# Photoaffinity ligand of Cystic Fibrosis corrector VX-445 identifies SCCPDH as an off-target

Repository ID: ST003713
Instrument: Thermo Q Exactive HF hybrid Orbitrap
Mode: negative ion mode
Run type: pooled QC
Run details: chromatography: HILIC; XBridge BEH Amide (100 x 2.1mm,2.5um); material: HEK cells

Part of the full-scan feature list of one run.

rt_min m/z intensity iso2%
2.61 331.002 3.1e4 -
2.61 284.997 2.5e4 -
2.61 250.739 2.4e4 -
2.61 356.999 5.3e4 -
2.61 405.017 5.2e4 -
2.61 196.072 3.8e4 -
2.61 447.009 3.4e4 -
2.61 513.019 3.0e4 -
2.61 204.989 2.6e4 -
2.61 363.008 2.5e4 -
2.61 182.987 2.4e4 -
2.62 223.000 3.7e4 -
2.62 833.520 3.1e4 -
2.62 274.996 3.0e4 -
2.62 386.990 2.9e4 -
2.62 367.020 2.4e4 -
2.62 321.018 3.2e4 -
2.62 439.002 3.1e4 -
2.62 293.034 2.8e4 -
2.62 453.018 2.6e4 -
2.62 248.999 2.5e4 -
2.63 80.917 1.1e5 -
2.63 888.570 4.6e4 -
2.63 381.019 3.3e4 -
2.63 577.032 2.5e4 -
2.63 569.024 2.5e4 -
2.63 78.919 9.2e4 -
2.63 186.998 3.9e4 -
2.63 435.007 3.7e4 -
2.63 519.027 3.5e4 -
2.63 413.005 3.4e4 -
2.63 289.012 2.8e4 -
2.63 369.035 2.8e4 -
2.63 565.012 2.7e4 -
2.64 349.013 3.6e4 -
2.64 286.996 3.5e4 -
2.64 449.023 2.6e4 -
2.64 307.002 3.1e4 -
2.64 271.001 2.8e4 -
2.64 563.016 2.6e4 -
2.64 304.987 3.3e4 -
2.65 106.040 1.4e5 -
2.65 189.040 3.8e4 -
2.65 403.021 3.5e4 -
2.65 481.030 2.8e4 -
2.65 479.033 2.7e4 -
2.65 339.008 4.4e4 -
2.65 529.031 3.4e4 -
2.65 255.026 3.0e4 -
2.65 334.997 2.9e4 -
2.66 180.812 2.9e4 -
2.66 370.995 2.7e4 -
2.66 551.016 2.6e4 -
2.66 174.012 7.9e4 -
2.66 449.006 3.6e4 -
2.66 473.004 3.4e4 -
2.66 485.025 2.8e4 -
2.66 380.999 2.7e4 -
2.67 94.995 4.9e4 -
2.67 501.000 2.9e4 -
2.67 85.029 1.2e5 -
2.67 417.000 2.6e4 -
2.67 265.010 2.6e4 -
2.68 220.766 4.5e4 -
2.68 303.007 3.4e4 -
2.68 288.992 2.9e4 -
2.68 262.995 2.5e4 -
2.68 111.008 8.3e4 -
2.68 423.008 4.1e4 -
2.68 259.063 3.0e4 -
2.68 495.028 2.9e4 -
2.68 501.036 2.6e4 -
2.69 224.763 6.9e4 -
2.69 505.011 3.2e4 -
2.69 495.009 3.0e4 -
2.70 862.555 6.4e4 -
2.70 421.012 3.2e4 -
2.70 230.988 2.5e4 -
2.70 463.022 3.4e4 -
2.70 138.019 2.8e4 -
2.70 316.986 2.7e4 -
2.71 91.029 2.4e5 -
2.71 83.025 4.0e4 -
2.71 481.013 3.3e4 -
2.72 264.991 2.8e4 -
2.72 326.989 2.4e4 -
2.72 861.552 1.1e5 -
2.72 889.582 3.0e4 -
2.72 91.029 1.8e5 -
2.72 222.764 9.9e4 -
2.74 299.016 2.5e4 -
2.74 368.999 4.3e4 -
2.74 381.019 3.4e4 -
2.74 529.012 2.5e4 -
2.75 206.789 3.9e4 -
2.75 176.817 5.5e4 -
2.75 204.791 4.2e4 -
2.75 336.993 4.0e4 -
2.75 180.812 2.6e4 -
2.75 471.009 2.6e4 -
2.75 533.006 2.4e4 -
2.76 431.016 3.6e4 -
2.76 344.994 3.4e4 -
2.76 208.786 2.4e4 -
2.76 88.040 2.2e5 -
2.76 863.568 1.1e5 -
2.76 220.984 3.1e4 -
2.76 488.999 2.8e4 -
2.76 254.990 2.7e4 -
2.76 353.004 2.7e4 -
2.77 178.815 8.2e4 -
2.77 828.564 2.7e4 -
2.77 417.017 2.7e4 -
2.78 115.020 1.4e5 -
2.78 835.537 1.3e5 -
2.78 242.064 4.9e4 -
2.79 131.053 4.5e4 -
2.79 305.003 2.7e4 -
2.79 228.966 8.6e4 -
2.79 501.000 2.6e4 -
2.80 140.985 4.1e4 -
2.80 247.000 3.1e4 -
2.80 232.935 3.0e4 -
2.81 285.000 3.2e4 -
2.81 136.862 3.6e4 -
2.81 268.985 2.8e4 -
2.81 477.018 2.4e4 -
2.82 188.061 1.6e5 -
2.82 218.988 4.2e4 -
2.82 205.009 2.8e4 -
2.82 551.033 2.6e4 -
2.82 331.022 2.5e4 -
2.82 864.571 6.5e4 -
2.82 187.048 2.4e4 -
2.83 267.010 3.0e4 -
2.83 367.004 3.5e4 -
2.84 194.988 4.2e4 -
2.84 190.060 4.1e4 -
2.85 132.867 1.3e5 -
2.85 451.002 3.0e4 -
2.85 397.011 2.4e4 -
2.86 106.041 1.3e5 -
2.86 136.862 4.0e4 -
2.88 337.008 5.0e4 -
2.88 224.079 3.4e4 -
2.89 313.052 3.3e4 -
2.91 189.858 3.5e4 -
2.91 282.953 2.8e4 -
2.91 274.996 2.6e4 -
2.91 136.862 4.8e4 -
2.92 160.841 1.8e5 -
2.92 164.835 6.5e4 -
2.92 106.041 7.3e4 -
2.93 162.838 1.9e5 -
2.93 132.867 1.5e5 -
2.93 189.033 1.2e5 -
2.93 135.050 3.7e4 -
2.96 162.022 6.8e4 -
2.96 106.041 1.3e5 -
2.96 136.862 3.9e4 -
2.96 189.033 1.8e5 -
2.97 301.048 3.5e4 -
2.98 106.041 1.5e5 -
2.98 155.046 4.8e4 -
2.98 83.025 2.6e4 -
3.00 265.083 9.3e4 -
3.01 187.860 5.0e4 -
3.02 132.867 1.4e5 -
3.02 160.061 1.5e5 -
3.06 135.030 8.9e4 -
3.06 106.041 1.3e5 -
3.06 174.001 4.3e4 -
3.07 178.920 5.4e4 -
3.08 132.867 1.7e5 -
3.08 162.838 1.5e5 -
3.10 106.041 1.1e5 -
3.10 192.033 2.9e4 -
3.12 281.036 5.3e4 -
3.14 132.867 1.5e5 -
3.16 106.041 1.3e5 -
3.16 279.039 1.5e5 -
3.17 243.062 1.7e5 -
3.17 162.042 4.5e4 -
3.17 146.982 4.0e4 -
3.18 333.094 2.3e5 -
3.18 357.125 3.9e4 -
3.20 304.063 5.4e4 -
3.20 289.068 4.5e4 -
3.21 106.041 1.6e5 -
3.21 313.099 4.4e4 -
3.22 306.058 7.0e4 -
3.24 357.055 4.0e4 -
3.25 106.041 6.6e4 -
3.25 329.085 4.8e4 -
3.26 112.051 2.5e4 -
3.27 302.066 1.5e5 -
3.28 331.078 8.1e4 -
3.29 175.024 3.6e4 -
3.31 144.967 2.5e4 -
3.31 207.087 2.4e4 -
3.32 199.022 1.4e5 -
3.32 354.106 1.4e5 -
3.32 197.006 1.2e5 -
3.32 106.041 7.0e4 -
3.32 201.088 3.8e4 -
3.34 230.960 3.5e4 -
3.34 380.082 2.6e4 -
3.35 171.946 3.9e4 -
3.36 154.996 3.9e4 -
3.37 200.986 3.3e4 -
3.39 261.088 2.1e5 6
3.39 106.040 1.5e5 -
3.41 151.025 1.7e5 -
3.42 106.041 1.0e5 -
3.44 106.040 8.2e4 -
3.45 146.965 2.7e4 -
3.48 106.040 5.3e4 -
3.53 157.036 2.1e5 -
3.56 106.040 7.7e4 -
3.56 75.009 6.6e4 -
3.59 170.978 3.3e4 -
3.60 106.040 8.5e4 -
3.62 106.040 5.3e4 -
3.63 146.982 3.1e4 -
3.67 173.045 7.0e4 -
3.70 119.034 2.5e4 -
3.77 307.112 4.6e4 -
3.79 106.041 8.0e4 -
3.82 116.035 3.0e4 -
3.84 224.999 3.6e4 -
3.84 157.011 1.6e5 -
3.85 194.103 1.5e5 -
3.87 201.038 2.4e5 -
3.87 358.995 3.1e4 -
3.88 347.121 3.2e4 -
3.88 115.020 2.9e4 -
3.88 186.922 2.7e4 -
3.89 164.996 2.7e4 -
3.89 180.973 2.8e4 -
3.90 305.023 4.3e4 -
3.90 174.001 1.1e5 -
3.90 94.981 1.0e5 -
3.91 107.025 5.3e4 -
3.91 365.024 2.8e4 -
3.91 175.024 2.8e4 -
3.92 192.928 4.0e4 -
3.93 146.938 6.9e4 -
3.93 209.004 7.0e4 -
3.94 190.928 1.2e5 -
3.94 146.923 3.5e4 -
3.94 255.026 3.2e4 -
3.95 139.984 1.7e5 -
3.95 215.023 1.3e5 -
3.95 323.013 7.3e4 -
3.95 383.015 4.0e4 -
3.95 369.035 2.9e4 -
3.95 170.987 7.5e4 -
3.95 219.068 6.2e4 -
3.95 128.996 4.2e4 -
3.95 135.006 2.5e4 -
3.95 92.996 1.4e5 -
3.95 152.996 5.0e4 -
3.95 162.998 4.4e4 -
3.95 191.013 3.1e4 -
3.96 214.152 2.4e4 -
3.96 136.862 9.3e4 -
3.96 236.999 2.7e4 -
3.97 106.040 6.1e4 -
3.97 144.030 3.1e4 -
3.98 167.055 1.2e5 -
3.98 241.010 7.3e4 -
3.98 73.029 4.3e4 -
3.98 145.050 4.3e4 -
3.98 223.020 3.9e4 -
3.98 159.007 3.3e4 -
3.98 212.998 2.7e4 -
3.98 273.017 6.7e4 -
3.98 208.072 6.3e4 -
3.98 127.000 4.7e4 -
3.98 262.130 4.6e4 -
3.98 188.092 3.9e4 -
3.98 141.016 3.0e4 -
3.98 330.117 2.7e4 -
3.99 337.029 3.9e4 -
3.99 187.047 2.9e4 -
3.99 104.995 2.5e4 -
3.99 116.995 3.8e4 -
3.99 267.010 2.6e4 -
4.00 213.148 2.0e5 -
4.00 144.102 6.4e4 -
4.00 98.907 3.1e4 -
4.00 214.033 4.9e4 -
4.01 146.987 4.6e4 -
4.01 102.056 3.0e4 -
4.01 547.022 2.7e4 -
4.02 144.041 5.5e4 -
4.02 231.023 2.7e4 -
4.02 134.865 1.1e5 -
4.02 144.991 8.6e4 -
4.02 291.007 7.8e4 -
4.02 176.998 5.9e4 -
4.02 269.006 3.2e4 -
4.02 258.060 3.0e4 -
4.02 233.004 2.9e4 -
4.02 84.009 2.8e4 -
4.02 190.993 2.7e4 -
4.03 134.864 1.6e5 -
4.03 134.046 1.6e5 -
4.03 94.995 9.3e4 -
4.03 235.926 4.9e4 -
4.03 147.049 4.9e4 -
4.03 319.002 4.1e4 -
4.03 140.985 2.7e4 -
4.04 202.993 3.2e4 -
4.04 419.032 2.7e4 -
4.05 235.000 2.4e4 -
4.07 160.841 5.8e4 -
4.09 162.838 5.3e4 -
4.09 146.965 5.2e4 -
4.11 165.076 3.7e4 -
4.11 211.082 2.4e4 -
4.13 407.037 4.8e4 -
4.15 361.094 4.6e4 -
4.16 339.049 2.0e5 -
4.16 383.075 3.4e4 -
4.18 334.058 1.0e5 -
4.18 189.040 6.2e4 -
4.18 565.113 1.6e5 -
4.19 815.202 4.2e4 -
4.19 416.992 3.0e4 -
4.19 539.143 2.5e4 -
4.20 633.101 4.8e4 -
4.20 385.055 4.1e4 -
4.21 837.184 3.4e4 -
4.21 542.134 2.6e4 -
4.23 432.131 4.4e4 -
4.23 160.061 1.8e5 -
4.24 187.860 5.4e4 -
4.25 623.072 3.2e4 -
4.25 189.858 2.8e4 -
4.25 431.903 2.8e4 -
4.25 433.900 2.6e4 -
4.25 329.020 7.8e4 -
4.25 315.833 5.8e4 -
4.25 601.090 5.3e4 33
4.25 317.830 3.2e4 -
4.26 261.088 2.5e4 -
4.26 164.838 6.2e4 -
4.26 331.017 2.8e4 -
4.27 139.019 1.0e5 -
4.27 364.997 3.3e4 -
4.28 213.889 7.7e4 -
4.28 198.808 2.5e5 -
4.28 181.837 1.5e5 -
4.28 179.840 1.5e5 -
4.28 215.868 4.6e4 -
4.28 123.877 2.6e4 -
4.28 401.068 2.5e4 -
4.29 579.108 2.6e5 32
4.29 209.833 1.5e5 -
4.29 161.849 5.1e4 -
4.29 197.800 3.9e4 -
4.29 129.866 3.6e4 -
4.29 195.803 2.8e4 -
4.29 127.869 2.0e5 -
4.29 183.834 5.6e4 -
4.29 163.846 4.3e4 -
4.29 149.045 2.9e4 -
4.29 203.844 2.9e4 -
4.30 116.003 1.0e5 -
4.30 306.041 8.2e4 -
4.30 215.886 5.3e4 -
4.30 152.883 3.4e4 -
4.30 217.865 3.4e4 -
4.30 118.000 6.9e4 -
4.30 199.035 3.8e4 -
4.30 268.077 2.6e4 -
4.30 139.019 1.8e5 -
4.30 197.802 8.4e4 -
4.30 168.077 5.8e4 -
4.30 197.814 3.6e4 -
4.30 197.038 3.3e4 -
4.30 195.818 2.9e4 -
4.31 199.799 4.0e4 -
4.31 270.065 2.3e5 -
4.31 267.074 2.1e5 -
4.31 197.802 8.3e4 -
4.31 195.805 6.7e4 -
4.31 297.869 3.9e4 -
4.31 160.837 3.4e4 -
4.31 369.038 2.6e4 -
4.32 172.842 8.5e4 -
4.32 257.826 3.0e4 -
4.32 303.050 7.5e4 -
4.32 187.941 5.2e4 -
4.32 195.806 4.4e4 -
4.32 150.886 3.6e4 -
4.32 297.065 2.7e4 -
4.33 102.019 3.0e4 -
4.33 384.994 2.5e4 -
